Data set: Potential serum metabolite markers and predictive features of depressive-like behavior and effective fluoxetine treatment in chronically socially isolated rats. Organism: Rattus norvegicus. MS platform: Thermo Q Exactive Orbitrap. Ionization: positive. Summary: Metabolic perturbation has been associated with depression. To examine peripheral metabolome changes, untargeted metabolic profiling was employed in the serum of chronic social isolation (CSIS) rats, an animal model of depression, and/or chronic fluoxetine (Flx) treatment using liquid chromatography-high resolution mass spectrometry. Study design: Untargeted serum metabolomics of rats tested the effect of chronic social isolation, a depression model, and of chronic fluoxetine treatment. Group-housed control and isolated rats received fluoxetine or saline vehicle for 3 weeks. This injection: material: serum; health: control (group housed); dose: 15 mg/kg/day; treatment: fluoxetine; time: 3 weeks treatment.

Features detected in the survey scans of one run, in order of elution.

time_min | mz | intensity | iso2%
15.39 | 128.9505 | 2.5e4 | -
15.44 | 260.1964 | 7.7e4 | -
15.44 | 244.1288 | 5.2e4 | -
15.50 | 259.1395 | 1.8e5 | -
15.50 | 215.1135 | 8.6e4 | -
15.55 | 288.2024 | 1.5e5 | -
15.55 | 202.1547 | 5.9e4 | -
15.61 | 145.0969 | 2.1e4 | -
15.61 | 346.2077 | 1.9e4 | -
15.66 | 304.1608 | 9.3e5 | -
15.66 | 144.9819 | 7.4e5 | -
15.66 | 60.0558 | 3.6e5 | -
15.66 | 141.1132 | 3.6e5 | -
15.66 | 246.1443 | 3.1e5 | -
15.66 | 104.0704 | 3.1e5 | -
15.66 | 286.1754 | 2.5e5 | -
15.66 | 196.1805 | 7.4e4 | -
15.72 | 190.1375 | 4.1e5 | -
15.72 | 210.1209 | 2.9e5 | -
15.72 | 83.0808 | 5.5e4 | -
15.72 | 250.1771 | 5.3e4 | -
15.72 | 233.0978 | 4.1e4 | -
15.72 | 98.0963 | 1.9e4 | -
15.78 | 129.1021 | 1.8e5 | -
15.78 | 170.1284 | 1.2e5 | -
15.78 | 196.1052 | 7.0e4 | -
15.78 | 190.1314 | 6.3e4 | -
15.78 | 153.1019 | 5.8e4 | -
15.78 | 171.1125 | 5.2e4 | -
15.78 | 201.9905 | 2.4e4 | -
15.78 | 242.0751 | 2.1e4 | -
15.78 | 133.0630 | 2.0e4 | -
15.83 | 203.1387 | 1.5e6 | -
15.83 | 205.1543 | 1.3e5 | -
15.83 | 299.1340 | 9.2e4 | -
15.83 | 140.1067 | 4.9e4 | -
15.83 | 232.1286 | 4.2e4 | -
15.83 | 142.9383 | 2.8e4 | -
15.83 | 307.1605 | 2.7e4 | -
15.83 | 170.0813 | 2.6e4 | -
